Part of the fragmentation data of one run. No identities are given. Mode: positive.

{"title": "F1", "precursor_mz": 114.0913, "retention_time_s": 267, "m_z": [91.5457,114.0921], "RelativeIntensity": [17,100]}

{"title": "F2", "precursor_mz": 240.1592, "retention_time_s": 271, "m_z": [115.0795,116.0669,124.0776,125.1316,128.9406,133.0862,135.1027,158.1527,167.0674,167.0879,176.1155,224.0538], "RelativeIntensity": [100,79,59,77,7,52,64,85,56,33,64,69]}

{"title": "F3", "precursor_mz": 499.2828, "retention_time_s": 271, "m_z": [135.0819,137.0623,159.1192,187.1550,208.1446,227.1201,321.2468,326.1531,355.2559,359.2151,464.2730,481.2757,482.2811,499.2772], "RelativeIntensity": [42,41,45,51,51,45,39,55,49,41,57,69,46,100]}

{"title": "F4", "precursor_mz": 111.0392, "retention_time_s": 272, "m_z": [87.0025,88.0228,97.0271,99.0142,108.0195,111.0395], "RelativeIntensity": [10,100,47,63,69,51]}

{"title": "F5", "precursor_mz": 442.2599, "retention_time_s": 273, "m_z": [121.0647,122.0279,138.9071,141.0922,158.9621,191.1384,219.1416,271.1296,325.0914,363.2466,383.1646,425.3576,426.2735,440.4037], "RelativeIntensity": [49,100,50,56,47,44,68,54,50,48,51,50,54,45]}

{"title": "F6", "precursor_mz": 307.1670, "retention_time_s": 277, "m_z": [152.1165,156.1094,158.9638,194.1098,203.0993,210.1225,226.0877,233.1484,245.9527,263.8761,289.1711,289.9728,305.1697,307.1706], "RelativeIntensity": [47,44,33,46,44,26,37,42,40,41,48,34,39,100]}

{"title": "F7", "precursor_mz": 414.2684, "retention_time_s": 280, "m_z": [77.0034,94.0317,95.0343,142.9399,171.1023,187.1495,195.0637,281.0715,318.1005,326.9613,345.2696,353.1859,367.2278,370.7791], "RelativeIntensity": [20,100,19,34,17,20,19,17,15,17,24,22,15,17]}

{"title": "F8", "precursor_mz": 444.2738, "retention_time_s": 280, "m_z": [99.0795,105.0713,111.0801,114.9089,121.0969,185.1317,199.1551,223.1649,224.1787,245.2361,305.2504,314.2159,425.2630,444.2729], "RelativeIntensity": [30,29,27,35,28,31,30,33,30,37,28,29,35,100]}

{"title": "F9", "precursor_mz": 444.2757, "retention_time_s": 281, "m_z": [93.0660,110.1059,133.0678,142.0500,144.1164,147.1101,158.1602,171.1231,223.1708,290.1521,305.2488,307.2425,404.9930,444.2794], "RelativeIntensity": [44,45,52,43,49,47,44,46,47,54,100,47,50,85]}

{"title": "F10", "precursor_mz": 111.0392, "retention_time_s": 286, "m_z": [88.5202,90.5250,98.5093,99.0111,99.5142,99.5310,107.5201,108.5346], "RelativeIntensity": [28,64,88,43,54,100,71,68]}

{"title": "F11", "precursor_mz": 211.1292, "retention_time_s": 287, "m_z": [89.0579,97.9891,131.0712,133.0908,149.0591,157.0996,168.0762,175.0935,193.1583,195.1243], "RelativeIntensity": [60,35,33,53,32,44,40,56,52,100]}

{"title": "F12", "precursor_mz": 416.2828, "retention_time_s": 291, "m_z": [83.0216,94.0327,135.1201,140.0692,144.1069,145.0726,167.0700,173.0896,217.2239,223.2066,332.2088,380.2516,406.2102,416.2783], "RelativeIntensity": [33,100,33,40,37,35,36,35,33,34,35,45,33,47]}

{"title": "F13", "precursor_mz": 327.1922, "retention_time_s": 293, "m_z": [97.0703,109.0645,119.0868,145.0990,159.1268,181.1182,230.1668,234.9792,287.2018,288.1984,309.1816,310.2060,321.1215,327.1944], "RelativeIntensity": [22,22,25,23,24,25,21,24,79,39,65,28,21,100]}

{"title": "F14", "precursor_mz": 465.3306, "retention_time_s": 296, "m_z": [109.0654,119.0868,205.1612,213.1649,310.1558,337.2690,338.2606,412.0283,413.3003,414.2985,430.2952,433.3255,448.3024,450.3186], "RelativeIntensity": [62,64,61,82,66,100,87,62,78,75,65,58,87,70]}

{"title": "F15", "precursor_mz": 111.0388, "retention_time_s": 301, "m_z": [79.0156,87.0025,97.0256,98.1112], "RelativeIntensity": [90,21,100,16]}

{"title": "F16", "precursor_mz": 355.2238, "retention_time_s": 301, "m_z": [107.0877,111.0467,223.1532,231.1434,239.1635,270.1487,285.0719,311.9054,317.0558,317.1018,337.2116,340.2536,353.2274,355.2290], "RelativeIntensity": [42,42,39,41,41,35,30,34,41,29,56,36,75,100]}

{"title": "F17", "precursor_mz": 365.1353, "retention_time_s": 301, "m_z": [91.0576,121.0998,211.0573,219.1211,220.1021,228.0620,246.1493,266.1447,281.2218,320.8652,340.9287,349.1185,363.2809,365.1385], "RelativeIntensity": [84,48,42,43,39,67,52,67,67,50,39,41,58,100]}

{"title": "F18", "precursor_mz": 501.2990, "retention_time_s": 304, "m_z": [93.0698,147.1174,161.1418,162.0214,163.1440,173.1314,282.1459,305.2448,321.1928,381.2641,465.2795,483.2917,485.2822,501.2984], "RelativeIntensity": [19,17,15,22,25,39,16,37,16,17,18,28,20,100]}

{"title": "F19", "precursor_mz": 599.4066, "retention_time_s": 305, "m_z": [153.1013,159.1193,165.8671,272.2151,289.2198,308.2578,311.0282,311.1990,311.3403,312.2023,313.2162,329.2106,411.2581,553.1562], "RelativeIntensity": [12,10,13,10,10,10,11,100,11,56,12,76,11,10]}

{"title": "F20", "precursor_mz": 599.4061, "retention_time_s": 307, "m_z": [119.0890,163.0704,177.1010,203.1050,246.0931,291.2336,307.2416,310.1769,311.1956,312.2026,312.2565,329.2096,460.2421,539.2329], "RelativeIntensity": [19,21,21,20,21,31,22,31,100,34,21,23,24,19]}

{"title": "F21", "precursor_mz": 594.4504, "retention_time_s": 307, "m_z": [97.0997,171.1389,253.1939,253.2420,255.0483,271.2013,289.2146,291.2437,306.2412,307.2326,311.1870,323.1517,369.2995,422.1454], "RelativeIntensity": [58,60,55,48,60,95,100,52,83,46,47,47,46,48]}

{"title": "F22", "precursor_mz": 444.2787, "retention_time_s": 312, "m_z": [95.0829,109.1008,119.0804,129.0672,140.0694,163.1444,204.1917,254.0400,259.2436,295.2056,398.2720,427.2256,429.2907,444.2755], "RelativeIntensity": [27,24,32,32,31,26,26,33,24,26,31,30,25,100]}

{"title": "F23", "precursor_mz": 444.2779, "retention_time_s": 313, "m_z": [93.0680,99.0801,127.1121,137.0671,151.0789,162.1301,163.1086,195.0973,210.0853,225.0371,277.1796,404.0860,442.3755,444.2765], "RelativeIntensity": [29,24,30,25,40,25,29,26,23,25,22,28,24,100]}

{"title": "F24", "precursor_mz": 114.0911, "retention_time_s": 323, "m_z": [96.0488,114.0925], "RelativeIntensity": [16,100]}

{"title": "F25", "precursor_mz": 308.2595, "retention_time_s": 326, "m_z": [97.0645,135.1029,172.9460,173.0793,173.1316,241.1846,255.2132,261.8942,271.2044,272.2112,273.2217,275.2238,289.2206,292.2354], "RelativeIntensity": [44,76,58,42,43,34,42,50,45,44,100,34,34,38]}

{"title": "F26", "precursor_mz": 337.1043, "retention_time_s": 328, "m_z": [101.0590,145.0990,150.0713,159.0816,167.0854,202.1626,222.1239,257.2244,270.8678,275.0750,281.2317,283.2459,319.2149,337.1046], "RelativeIntensity": [32,47,27,32,32,31,32,26,26,28,29,31,28,100]}

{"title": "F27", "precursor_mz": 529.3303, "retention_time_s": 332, "m_z": [139.0548,144.0128,164.9289,166.0900,177.0879,287.1769,288.2931,320.9151,371.2084,382.2975,436.3210,509.2909,513.3445,529.3317], "RelativeIntensity": [34,30,24,24,26,37,26,24,26,27,25,28,25,100]}

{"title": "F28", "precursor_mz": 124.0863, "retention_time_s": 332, "m_z": [88.0216,89.0260,91.0216,100.0312,109.0381,111.0362,124.0836], "RelativeIntensity": [45,47,52,97,74,45,100]}

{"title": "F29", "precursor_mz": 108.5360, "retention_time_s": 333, "m_z": [97.5096,98.5114], "RelativeIntensity": [40,100]}

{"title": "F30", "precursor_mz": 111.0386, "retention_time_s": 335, "m_z": [74.9760,79.0156,88.0216,96.0107,97.0331,100.0285,109.0364], "RelativeIntensity": [66,62,100,85,60,64,31]}

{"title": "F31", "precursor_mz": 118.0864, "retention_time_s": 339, "m_z": [99.0269,118.0862], "RelativeIntensity": [15,100]}

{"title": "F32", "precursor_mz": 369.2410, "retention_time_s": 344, "m_z": [95.0887,101.0611,127.1098,130.0514,147.0848,149.0916,159.0843,160.0913,206.1478,245.1897,251.0766,347.1935,367.1940,369.2414], "RelativeIntensity": [44,45,43,48,92,47,54,39,48,52,40,47,63,100]}

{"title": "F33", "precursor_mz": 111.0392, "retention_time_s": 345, "m_z": [87.0062,88.0272,97.0097,99.0072], "RelativeIntensity": [100,71,77,35]}

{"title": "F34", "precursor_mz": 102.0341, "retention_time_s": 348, "m_z": [88.0219,88.0348,91.0263,97.0273], "RelativeIntensity": [18,28,31,100]}

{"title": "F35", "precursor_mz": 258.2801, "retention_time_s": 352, "m_z": [93.0661,95.0868,105.0527,163.1442,198.1188,204.8911,240.1483], "RelativeIntensity": [93,93,97,97,52,89,100]}

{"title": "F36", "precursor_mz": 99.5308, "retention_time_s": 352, "m_z": [75.8859,88.0235,93.1351,99.5301], "RelativeIntensity": [4,58,4,100]}

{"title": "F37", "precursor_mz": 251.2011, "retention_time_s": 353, "m_z": [80.9445,81.0679,84.0409,99.0808,111.1137,117.0908,133.0970,135.1158,137.0949,149.0988,233.1909,235.1164,242.0898,251.2031], "RelativeIntensity": [47,62,41,84,36,34,40,92,41,54,33,41,52,100]}

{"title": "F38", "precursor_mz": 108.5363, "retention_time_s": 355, "m_z": [89.5068,97.5115,98.5122], "RelativeIntensity": [97,61,100]}

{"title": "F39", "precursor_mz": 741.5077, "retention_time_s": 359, "m_z": [116.0799,118.0846,122.1016,213.1100,235.1637,289.2897,315.2533,353.1790,371.2573,398.1656,427.2008,455.3469,503.7701,724.9530], "RelativeIntensity": [45,30,32,40,32,32,28,42,100,41,27,29,36,28]}

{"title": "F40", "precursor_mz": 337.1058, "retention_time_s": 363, "m_z": [142.9995,159.1169,205.1301,222.1122,261.2125,278.8965,285.2231,290.9726,299.1540,306.1501,321.3177,335.2166,335.2924,337.1062], "RelativeIntensity": [24,36,34,24,23,21,25,21,27,20,30,27,20,100]}

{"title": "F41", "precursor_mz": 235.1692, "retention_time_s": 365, "m_z": [117.0908,151.1472,157.0896,159.0441,194.9805,212.9589,216.9957,217.1978,235.1732], "RelativeIntensity": [34,36,38,36,31,42,28,29,100]}

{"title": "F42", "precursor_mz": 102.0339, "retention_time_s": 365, "m_z": [88.0251,97.0287], "RelativeIntensity": [63,100]}

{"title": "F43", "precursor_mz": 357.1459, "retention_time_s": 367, "m_z": [105.0359,122.1016,132.9923,135.0497,138.0042,163.0760,163.1111,240.2345,256.7911,288.9234,296.2932,303.2248,332.2126,343.1566], "RelativeIntensity": [29,27,35,26,24,100,23,42,23,35,27,29,23,27]}

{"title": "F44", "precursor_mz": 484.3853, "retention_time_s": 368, "m_z": [115.0370,136.0704,140.0724,158.9615,173.0819,205.1273,215.0937,350.9000,357.1350,424.3008,429.3482,447.2009,459.2620,467.3550], "RelativeIntensity": [89,84,95,82,90,75,90,97,79,93,100,97,89,93]}

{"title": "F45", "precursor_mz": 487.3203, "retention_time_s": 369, "m_z": [95.0848,112.0419,140.0693,144.0212,181.1210,200.0907,205.0675,231.1838,263.1889,283.1855,291.2710,301.1756,328.9669,487.3217], "RelativeIntensity": [36,35,34,35,30,30,32,29,35,35,37,32,30,100]}

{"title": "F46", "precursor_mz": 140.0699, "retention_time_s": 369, "m_z": [84.9601,102.9702,118.0219,120.9773,122.0269,140.0710], "RelativeIntensity": [77,42,65,31,8,100]}

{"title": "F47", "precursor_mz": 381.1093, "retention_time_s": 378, "m_z": [79.9407,90.9798,115.1094,151.0910,205.0133,238.9697,293.9879,315.1907,323.2053,343.2228,361.2149,363.2580,379.1748,381.1080], "RelativeIntensity": [48,38,34,36,56,35,59,100,44,39,46,42,39,34]}

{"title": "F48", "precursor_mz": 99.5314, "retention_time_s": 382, "m_z": [79.0192,82.0195,88.0229,97.0272], "RelativeIntensity": [12,46,100,53]}

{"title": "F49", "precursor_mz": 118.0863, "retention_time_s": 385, "m_z": [117.9744,118.0479,118.0857], "RelativeIntensity": [19,4,100]}

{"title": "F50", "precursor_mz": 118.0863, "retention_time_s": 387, "m_z": [93.2118,110.0246,118.0882], "RelativeIntensity": [18,27,100]}

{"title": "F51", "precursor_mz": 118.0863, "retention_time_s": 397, "m_z": [102.0547,118.0859], "RelativeIntensity": [22,100]}

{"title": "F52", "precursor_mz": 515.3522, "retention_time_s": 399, "m_z": [76.0418,89.0598,116.0156,123.0083,135.0035,292.1232,300.9239,319.2950,320.1891,405.2801,480.2258,496.3995,512.4163,513.3669], "RelativeIntensity": [100,69,76,78,85,69,86,74,70,73,92,76,68,95]}

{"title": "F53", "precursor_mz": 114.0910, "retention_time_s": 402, "m_z": [83.6568,114.0901], "RelativeIntensity": [22,100]}

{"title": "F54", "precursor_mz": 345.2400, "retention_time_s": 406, "m_z": [105.1363,117.0586,119.0848,123.1142,142.9283,163.0757,244.2134,264.2447,301.7694,309.1768,328.1780,340.7564,343.2245,345.2398], "RelativeIntensity": [3,24,36,22,28,17,30,12,3,32,24,13,41,100]}

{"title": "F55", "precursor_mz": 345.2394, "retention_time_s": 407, "m_z": [80.9445,140.0646,159.1344,163.0731,167.0881,180.9846,207.0078,233.2214,278.8899,301.1618,319.1548,326.3438,343.2816,345.2424], "RelativeIntensity": [32,25,36,24,24,24,32,25,25,29,36,25,30,100]}

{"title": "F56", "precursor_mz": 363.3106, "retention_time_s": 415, "m_z": [89.0586,107.0671,127.1505,133.0862,151.0910,151.1204,195.1213,223.0641,293.2522,304.1705,322.2697,329.2481,354.9030,363.3090], "RelativeIntensity": [43,28,35,52,22,33,61,24,24,29,24,37,26,100]}

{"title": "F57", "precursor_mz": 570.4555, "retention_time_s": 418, "m_z": [133.0809,140.0646,158.9589,177.1090,239.1450,297.1951,315.2902,338.2544,339.2935,343.2339,371.2964,489.2283,553.4313,570.4595], "RelativeIntensity": [30,26,25,22,22,24,26,22,24,24,30,29,78,100]}

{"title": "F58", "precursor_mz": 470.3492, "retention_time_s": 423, "m_z": [99.1122,133.0847,186.1126,243.1460,252.1616,271.2603,303.1387,315.2960,373.2147,382.3991,451.3601,462.3136,462.3569,464.3130], "RelativeIntensity": [32,100,49,37,42,32,35,41,37,31,49,36,46,32]}

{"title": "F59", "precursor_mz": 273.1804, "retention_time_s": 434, "m_z": [148.0763,148.9363,159.1118,179.8284,197.9285,206.0850,209.1240,218.1365,251.1301,255.9954,257.1736,273.1802], "RelativeIntensity": [22,18,18,3,14,11,28,28,22,20,18,100]}

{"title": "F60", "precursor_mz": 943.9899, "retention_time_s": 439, "m_z": [215.1316,337.1148,371.2353,427.3076,427.7762,535.7904,660.9195,661.1750,675.1671,876.4994,885.7814,907.2744,929.2068,943.9946], "RelativeIntensity": [32,34,41,38,32,45,37,41,31,31,46,31,42,100]}

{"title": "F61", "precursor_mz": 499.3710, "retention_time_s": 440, "m_z": [133.0911,175.0910,221.1414,226.9579,273.1827,285.2776,287.2847,300.9203,376.9564,384.2395,393.2659,397.2774,459.2852,490.8638], "RelativeIntensity": [65,51,55,54,48,64,50,46,52,55,47,46,50,100]}

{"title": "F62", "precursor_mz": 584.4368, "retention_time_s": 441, "m_z": [161.0838,177.1116,198.1439,241.2554,242.8482,243.9368,379.3337,446.8182,448.1933,481.8082,567.4482,568.4368,582.3173,584.4380], "RelativeIntensity": [44,57,46,57,55,47,41,45,51,48,46,66,50,100]}

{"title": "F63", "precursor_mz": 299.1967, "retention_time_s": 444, "m_z": [124.1198,154.1437,165.9107,167.1112,186.7719,205.1956,215.1782,217.8077,219.2035,230.8715,235.7418,259.1154,266.2583,271.2214], "RelativeIntensity": [82,94,86,74,27,64,64,65,80,44,44,39,100,59]}

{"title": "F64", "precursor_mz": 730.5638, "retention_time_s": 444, "m_z": [115.1121,133.0909,173.1587,197.0066,300.2173,337.2243,363.2505,383.2854,427.8049,684.9752,692.5608,694.4218,713.5636,730.5643], "RelativeIntensity": [23,24,25,21,30,28,24,20,20,22,20,21,22,100]}

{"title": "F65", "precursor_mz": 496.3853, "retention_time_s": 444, "m_z": [90.0682,121.0998,133.0863,151.1497,240.1051,242.8508,299.2001,327.7601,404.8294,441.2262,451.3665,479.4462,494.2420,496.3817], "RelativeIntensity": [52,61,95,51,62,48,51,53,48,57,100,62,57,80]}

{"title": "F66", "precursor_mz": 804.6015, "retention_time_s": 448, "m_z": [111.1201,133.0856,175.1095,177.1145,293.1826,311.1898,329.2005,330.2013,547.4039,548.4180,750.5076,798.0452,802.9722,804.5948], "RelativeIntensity": [32,31,28,28,47,100,50,32,35,34,31,33,29,65]}

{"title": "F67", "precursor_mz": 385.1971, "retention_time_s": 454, "m_z": [137.1324,141.0924,205.0876,263.3279,272.0736,273.0779,290.0783,317.1306,317.2049,325.2094,326.2070,367.2873,368.2084,385.1958], "RelativeIntensity": [50,37,50,38,98,35,46,42,37,65,38,39,36,100]}

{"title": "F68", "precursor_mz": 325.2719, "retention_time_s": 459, "m_z": [95.0849,117.0909,137.1297,138.1351,230.8445,250.2175,251.1555,277.2335,279.2220,287.7197,307.2085,307.3269,309.2756,325.2697], "RelativeIntensity": [10,8,10,11,10,10,8,8,8,11,11,14,11,100]}

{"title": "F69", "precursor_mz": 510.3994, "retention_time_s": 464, "m_z": [90.0624,133.0885,175.1302,177.1115,200.1326,211.2420,231.0586,271.1720,327.2849,448.4286,457.0998,493.4141,494.4140,510.3947], "RelativeIntensity": [52,100,34,34,36,42,36,44,45,37,35,45,37,35]}

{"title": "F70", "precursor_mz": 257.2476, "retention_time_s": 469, "m_z": [93.0680,97.0625,105.0363,107.0856,164.1537,166.1463,167.1420,191.0616,222.8682,233.9012,239.1265,239.1634,240.1544,253.9099], "RelativeIntensity": [85,93,75,84,97,100,62,56,36,97,90,56,84,82]}

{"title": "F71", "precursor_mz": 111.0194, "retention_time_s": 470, "m_z": [101.0131,102.0105,103.9370], "RelativeIntensity": [100,37,53]}

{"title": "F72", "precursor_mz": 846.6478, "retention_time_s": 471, "m_z": [93.0680,115.1138,173.1567,229.1380,247.0890,352.2343,423.3308,481.3590,495.2928,543.9705,586.8546,836.1367,844.7639,846.6485], "RelativeIntensity": [23,29,43,24,24,21,22,26,24,27,23,22,27,100]}

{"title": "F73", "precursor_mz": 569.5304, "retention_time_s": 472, "m_z": [127.1658,135.0451,283.2590,301.2756,313.2217,314.2152,317.2233,317.2505,331.2078,331.2640,332.2235,537.3882,551.4466,569.5328], "RelativeIntensity": [9,7,8,8,17,8,9,7,12,7,15,8,11,100]}

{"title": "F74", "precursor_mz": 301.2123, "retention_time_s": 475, "m_z": [83.0815,96.0858,113.0584,123.1120,169.1579,191.8841,250.2709,258.2587,259.2500,267.9153,282.2897,283.1771,285.2164,301.2126], "RelativeIntensity": [25,21,25,22,27,22,14,15,16,21,19,54,19,100]}

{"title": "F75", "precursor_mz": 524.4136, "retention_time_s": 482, "m_z": [87.0434,109.1009,151.9893,182.8966,184.8887,195.1279,216.1330,242.8559,270.0574,283.1823,305.1875,479.3770,507.4053,524.4185], "RelativeIntensity": [27,26,28,25,24,22,30,24,23,25,31,28,21,100]}

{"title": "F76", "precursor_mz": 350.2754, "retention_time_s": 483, "m_z": [95.0888,133.0864,145.9217,147.1176,184.8833,302.8167,305.2475,313.2694,315.1863,327.2136,331.0219,332.8182,333.1483,350.2754], "RelativeIntensity": [69,65,38,54,26,60,53,46,41,48,46,18,31,100]}

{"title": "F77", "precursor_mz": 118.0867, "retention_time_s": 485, "m_z": [103.1886,110.1019,118.0854], "RelativeIntensity": [34,27,100]}

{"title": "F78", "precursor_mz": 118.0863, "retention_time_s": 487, "m_z": [110.1312,118.0852], "RelativeIntensity": [37,100]}

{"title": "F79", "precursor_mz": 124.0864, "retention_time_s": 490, "m_z": [110.8521,124.0874], "RelativeIntensity": [8,100]}

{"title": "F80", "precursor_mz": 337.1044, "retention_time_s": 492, "m_z": [114.0860,147.0550,169.1865,176.9400,183.0472,264.1349,319.2901,320.3039,322.8414,335.2162,335.2926,337.1060], "RelativeIntensity": [41,62,41,5,31,5,38,35,34,20,37,100]}

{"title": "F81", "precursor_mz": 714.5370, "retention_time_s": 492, "m_z": [111.0447,111.1180,133.0866,158.9641,177.1125,177.1489,315.2182,353.2451,397.2502,416.2890,469.1388,681.4945,696.5641,714.5375], "RelativeIntensity": [40,57,46,50,48,50,51,73,42,42,49,45,48,100]}

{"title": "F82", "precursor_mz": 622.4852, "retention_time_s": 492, "m_z": [113.1304,123.0790,139.0502,184.8915,215.1279,216.1301,267.1611,275.1414,302.0010,348.8775,353.2339,391.2511,477.9945,622.4907], "RelativeIntensity": [53,44,43,47,100,39,40,45,56,50,72,41,39,85]}

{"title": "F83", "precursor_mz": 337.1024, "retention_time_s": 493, "m_z": [134.8903,135.0035,190.8967,212.8835,224.9206,268.9638,335.1939,337.1038], "RelativeIntensity": [28,45,35,20,39,39,8,100]}

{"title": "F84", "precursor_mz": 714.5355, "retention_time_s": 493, "m_z": [87.0433,89.0560,133.0863,161.1166,184.8993,245.0964,272.0043,284.8369,321.2107,353.2572,376.1308,559.1476,652.7066,714.5365], "RelativeIntensity": [55,48,50,43,57,50,49,46,47,41,59,52,59,100]}

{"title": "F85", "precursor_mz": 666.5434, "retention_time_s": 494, "m_z": [117.0908,133.0863,145.1216,146.1185,157.1494,179.1306,219.1946,299.2948,305.1281,367.2662,433.3539,445.3360,550.5925,559.3779], "RelativeIntensity": [42,44,100,34,43,38,29,40,34,34,29,35,31,44]}

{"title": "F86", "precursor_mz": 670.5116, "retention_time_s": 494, "m_z": [143.0755,177.1113,179.1120,238.9267,339.1287,373.2217,468.9056,489.2062,521.2620,537.3603,599.7875,625.5099,650.5144,670.5085], "RelativeIntensity": [34,28,34,30,26,30,27,26,37,32,28,26,29,100]}

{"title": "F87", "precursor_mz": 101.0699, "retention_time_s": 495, "m_z": [81.0626,101.0699], "RelativeIntensity": [45,100]}

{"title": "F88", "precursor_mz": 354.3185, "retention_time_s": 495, "m_z": [90.9779,91.0557,117.0714,165.1561,215.1810,218.9210,226.9465,230.9288,250.8938,318.1291,321.3403,332.3103,339.2971,354.3187], "RelativeIntensity": [47,51,41,46,43,45,39,37,39,34,54,36,44,100]}

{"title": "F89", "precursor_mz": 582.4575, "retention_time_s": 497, "m_z": [99.1199,133.0873,184.8858,205.1129,227.9658,277.1760,302.8267,315.2848,316.2986,336.2501,344.3248,467.1810,538.4437,582.4542], "RelativeIntensity": [41,32,34,31,27,28,40,32,31,27,44,33,27,100]}

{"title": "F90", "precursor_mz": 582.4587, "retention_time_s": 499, "m_z": [97.1135,131.1077,133.0865,173.0740,177.1328,198.1383,275.1082,284.9813,298.7827,426.1741,555.4451,565.4407,580.4528,582.4569], "RelativeIntensity": [45,60,47,48,39,38,43,38,39,45,39,43,42,100]}

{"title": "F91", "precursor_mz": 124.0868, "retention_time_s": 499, "m_z": [121.0823,124.0862], "RelativeIntensity": [49,100]}

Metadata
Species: Homo sapiens
Mass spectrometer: maXis
Study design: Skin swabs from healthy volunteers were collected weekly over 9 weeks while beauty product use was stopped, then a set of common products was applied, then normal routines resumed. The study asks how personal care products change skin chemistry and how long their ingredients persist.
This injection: clinical group: healthy; treatment: personal products resumed; material: skin swab, Armpit; time: week 9; method: C18 positive ESI, maXis Q-TOF
Data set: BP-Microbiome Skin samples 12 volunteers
